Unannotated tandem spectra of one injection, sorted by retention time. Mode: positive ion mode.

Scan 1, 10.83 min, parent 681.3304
#mz,Abund
170.0038,5
171.1364,5
179.1210,6
241.1467,4
249.1651,5
262.1351,5
267.1237,9
311.1965,6
315.1526,8
325.2081,5
336.2860,7
347.1998,5
357.2866,4
404.2966,5
425.1969,5
591.3313,21
607.2834,5
622.0911,11
634.3192,5
635.3228,12
679.5239,9
681.3303,100

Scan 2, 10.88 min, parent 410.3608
#mz,Abund
95.0931,6
107.0976,5
115.0891,7
128.0825,7
139.9965,4
147.1298,6
164.1595,4
171.0257,8
174.9855,7
193.0773,4
230.0692,4
250.1983,5
277.1260,5
294.2377,4
348.1971,5
351.2194,5
351.3245,7
364.2489,5
365.1499,4
394.3086,5
408.3479,13
410.3622,100

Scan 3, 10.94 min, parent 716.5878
#mz,Abund
111.1246,9
125.1057,6
149.1082,6
233.0227,6
237.2449,11
265.2790,7
280.2822,5
282.2999,8
296.1521,5
311.1672,6
337.2562,5
338.1358,6
357.0638,6
375.1842,5
406.3414,6
551.5488,5
575.5582,100
576.5714,34
577.5713,64
578.5690,19
713.5674,8
714.2984,6

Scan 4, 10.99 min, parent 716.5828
#mz,Abund
97.1109,6
123.1276,13
149.1433,21
152.0842,5
164.0233,9
214.9743,6
223.1577,5
237.2441,12
265.2729,10
280.2977,7
281.2822,9
308.3223,8
339.3225,6
347.2488,17
388.2777,12
392.3455,16
406.3280,9
437.2288,8
575.5524,100
576.5690,36
577.5695,44
578.5684,14

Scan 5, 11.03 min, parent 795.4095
#mz,Abund
98.0797,6
100.9379,6
132.0614,6
133.1093,5
157.1546,5
165.1097,5
210.1025,6
217.0111,5
229.1782,5
244.1547,5
327.2424,7
401.2641,5
414.1627,5
432.3124,6
488.3259,6
523.2138,6
675.1524,6
679.5141,5
703.3784,6
705.4086,18
706.4142,6
795.4086,100

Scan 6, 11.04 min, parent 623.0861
#mz,Abund
269.9642,4
287.9698,4
289.9667,6
290.9503,4
329.9877,5
331.9814,9
351.9892,6
352.9734,4
353.9873,6
394.0044,16
396.0035,5
414.0129,12
416.0102,12
456.0256,14
458.0254,7
476.0331,20
478.0323,29
479.0305,4
540.0517,82
541.0567,11
558.0663,29
623.0854,100

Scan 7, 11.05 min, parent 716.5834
#mz,Abund
121.1085,5
123.1268,4
149.1461,4
164.1746,4
193.1023,5
237.2414,6
239.2546,6
248.2734,4
265.2762,7
266.2829,5
281.2938,4
308.3188,6
339.3109,5
406.3216,5
575.5502,100
576.5597,23
577.5704,50
578.5688,21

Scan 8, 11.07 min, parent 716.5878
#mz,Abund
95.0936,6
125.0637,5
149.1465,5
207.2236,4
225.2464,4
237.2459,8
247.2639,9
265.2773,11
280.2903,10
308.3159,6
335.2533,5
335.2945,4
339.3274,5
343.2637,5
402.1581,4
417.1685,5
491.0579,4
575.5588,100
576.5570,41
577.5720,46
578.5929,8
714.5540,6

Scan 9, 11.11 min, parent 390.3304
#mz,Abund
109.1093,13
121.1137,7
153.0767,6
167.0703,14
168.0506,6
190.1091,6
215.1180,6
223.0848,6
225.0691,15
226.0603,9
231.1265,9
261.1138,6
263.1036,6
266.1706,6
291.1739,7
299.0905,18
307.2035,5
325.1159,5
325.2107,5
347.1911,7
388.3279,7
390.3307,100

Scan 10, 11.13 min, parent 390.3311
#mz,Abund
97.1117,4
110.0657,5
111.0836,4
116.0770,4
130.0616,5
130.0973,4
183.0809,4
189.0277,4
197.1151,4
207.1931,8
209.0509,4
209.1104,5
223.0800,7
225.0595,27
226.0603,5
227.0402,4
246.1138,4
283.1336,5
285.0364,4
299.0856,10
346.2520,4
390.3331,100

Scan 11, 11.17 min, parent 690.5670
#mz,Abund
95.0934,4
237.2385,11
239.2582,4
280.2892,5
282.3052,4
311.2854,4
547.5203,15
548.5222,6
549.5355,100
550.5410,33
551.5436,8

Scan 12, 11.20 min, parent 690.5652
#mz,Abund
95.0945,4
149.1436,5
237.2448,11
239.2558,4
280.2879,8
311.2838,7
547.5175,15
548.5232,10
549.5363,100
550.5383,39
551.5449,9

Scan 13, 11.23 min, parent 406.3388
#mz,Abund
109.1085,15
133.0735,16
134.0750,12
153.0199,14
167.0673,19
171.0267,40
187.1654,11
207.0515,29
223.0857,87
224.0804,26
224.1490,15
225.0619,100
226.0620,51
227.0479,18
227.0732,16
242.2333,13
243.0707,12
299.0870,55
317.3087,15
335.3201,16
364.2561,12
406.3356,37

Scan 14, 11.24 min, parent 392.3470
#mz,Abund
120.0886,13
207.0513,14
208.0488,9
209.0264,7
209.0833,6
223.0818,18
224.0872,23
225.0619,58
226.0611,55
227.0622,45
227.0926,9
228.0388,17
231.1325,10
282.0845,12
285.0518,9
299.0899,12
300.0906,10
301.0877,15
302.0895,9
350.2336,8
390.3328,34
392.3469,100

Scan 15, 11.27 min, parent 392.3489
#mz,Abund
101.0789,4
102.0611,3
122.0708,3
133.0951,3
142.1168,3
165.1134,3
167.0694,4
168.0733,3
193.1015,4
223.0842,4
224.0874,3
225.0642,11
226.0715,8
227.0568,8
259.1838,3
299.0959,4
301.0919,6
334.2265,4
347.3117,3
374.3406,4
390.3327,17
392.3513,100

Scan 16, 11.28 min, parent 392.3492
#mz,Abund
146.1155,7
152.0676,3
155.0244,5
169.0456,3
200.0626,4
203.1635,4
207.2319,4
215.1538,4
217.1064,3
219.2117,4
223.0769,4
224.0712,4
225.0546,5
251.2248,3
288.8804,3
341.2283,3
346.3243,5
360.3192,3
374.3427,4
389.2648,5
390.3209,11
392.3484,100

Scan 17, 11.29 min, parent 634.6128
#mz,Abund
114.1001,2
174.1133,2
184.0684,2
190.1011,2
198.1067,2
264.0811,2
266.2511,2
319.0962,2
319.2417,3
320.2596,4
321.2712,5
333.2003,2
333.2356,2
335.1822,2
351.0837,2
359.1567,2
380.3096,2
380.3793,7
381.3707,3
410.1164,2
446.2068,2
634.6133,100

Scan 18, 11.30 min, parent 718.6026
#mz,Abund
95.0970,9
107.0977,10
109.1138,9
111.0897,6
123.1312,6
135.1261,11
219.2347,7
239.2663,13
259.1635,11
265.2741,9
280.2808,7
283.3041,8
339.3098,8
390.3323,12
392.3519,15
419.2287,7
445.2999,7
575.5521,89
576.5604,55
577.5616,100
578.5695,39
579.5831,7

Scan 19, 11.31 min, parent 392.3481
#mz,Abund
136.0737,4
139.0849,3
149.1465,4
161.2027,4
168.0836,4
169.0298,4
197.1176,6
199.1032,5
216.0672,4
220.0647,4
220.1556,4
233.2052,4
237.1592,3
263.1819,3
265.1718,4
343.2155,4
348.3186,4
365.2176,4
374.3341,7
375.3495,4
390.3263,17
392.3478,100

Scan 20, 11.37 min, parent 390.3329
#mz,Abund
99.0491,2
105.0804,3
109.1143,3
118.0788,3
119.0931,3
138.0379,2
140.0865,3
147.0177,3
147.0589,3
147.0834,2
149.1532,5
161.1476,2
181.1183,4
187.1245,2
189.1065,3
225.0552,5
262.0994,3
271.1577,2
277.0002,2
335.3262,3
371.2036,3
390.3287,100

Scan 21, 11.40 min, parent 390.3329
#mz,Abund
98.0637,2
111.0851,2
120.9199,2
138.0570,2
149.0319,2
154.1123,2
169.0983,2
176.0822,2
186.1073,2
214.9333,2
226.0628,2
226.1961,2
250.2007,19
258.1370,2
264.2158,7
295.1057,2
296.0241,2
297.0702,2
322.1882,2
375.3358,3
388.3305,2
390.3344,100

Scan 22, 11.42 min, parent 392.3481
#mz,Abund
250.1993,24
251.2088,2
264.2171,19
265.2179,2
278.2355,1
375.3355,1
390.3325,11
392.3495,100

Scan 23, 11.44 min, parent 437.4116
#mz,Abund
95.0958,21
109.1087,15
119.0972,17
123.1237,15
133.1115,20
135.1312,12
159.1333,11
175.1629,14
183.1274,73
200.1551,42
229.2190,13
275.2565,17
357.3434,29
367.3293,24
375.3561,18
384.3541,25
385.3447,100
386.3500,31
402.3718,41
403.3508,64
404.3644,35
420.3780,16

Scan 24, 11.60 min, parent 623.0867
#mz,Abund
269.9593,5
287.9722,7
289.9651,5
309.9818,5
329.9863,6
331.9806,16
351.9900,8
394.0059,25
395.9984,5
414.0131,9
416.0079,11
456.0277,21
457.0290,5
458.0253,5
476.0352,21
478.0317,34
479.0323,5
539.9882,6
540.0549,80
541.0555,13
558.0685,29
623.0879,100

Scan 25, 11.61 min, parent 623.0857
#mz,Abund
126.0030,4
269.9621,4
287.9726,4
289.9710,6
290.9551,4
329.9901,4
331.9825,9
350.0015,4
351.9915,7
394.0051,18
396.0058,4
414.0168,8
416.0111,10
456.0249,15
458.0221,5
476.0377,15
478.0322,29
479.0276,5
540.0567,69
541.0583,9
558.0688,26
623.0888,100

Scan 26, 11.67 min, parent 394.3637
#mz,Abund
95.0554,1
96.0853,1
116.0817,2
120.0526,1
135.0174,1
147.0563,1
149.0379,1
158.1604,1
163.0584,1
164.0684,1
177.1590,1
179.0810,1
219.1968,1
237.0372,1
256.2657,1
336.2718,1
348.1784,1
348.2515,1
350.2355,1
391.3243,1
392.3476,12
394.3644,100

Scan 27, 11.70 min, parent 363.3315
#mz,Abund
111.0897,5
135.1289,10
140.0928,5
152.1498,6
154.0980,4
171.1786,4
192.1512,13
192.2139,4
198.1659,4
206.1731,4
220.1863,64
221.1903,12
234.2045,100
235.2076,10
237.2155,18
251.2285,12
318.2969,4
329.2809,5
346.3076,7
347.2896,6
348.2871,5

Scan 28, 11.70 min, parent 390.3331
#mz,Abund
114.0700,1
120.0912,1
149.1951,1
225.0895,1
250.1991,1
262.1954,1
388.3165,1
390.3337,100

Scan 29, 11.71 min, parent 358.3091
#mz,Abund
105.0432,13
119.0958,5
237.2437,6
261.1482,6
294.3045,100
295.3080,18
296.3014,5
356.3224,6

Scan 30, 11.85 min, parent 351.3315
#mz,Abund
95.0944,10
96.0681,7
97.1103,13
98.0670,5
115.0947,100
116.0989,5
121.1100,8
134.1119,5
135.1284,5
140.0809,6
153.1347,5
172.0772,5
179.1304,7
179.1623,7
186.1377,5
250.2513,5
253.1200,6
284.3214,5
306.1624,9
306.3183,6
333.3084,11
349.2116,10

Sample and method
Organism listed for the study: Colostethus panamansis
Instrument: maXis
Medium: R2A broth
Extract: ethyl acetate
Setting: dorsal skin
Project: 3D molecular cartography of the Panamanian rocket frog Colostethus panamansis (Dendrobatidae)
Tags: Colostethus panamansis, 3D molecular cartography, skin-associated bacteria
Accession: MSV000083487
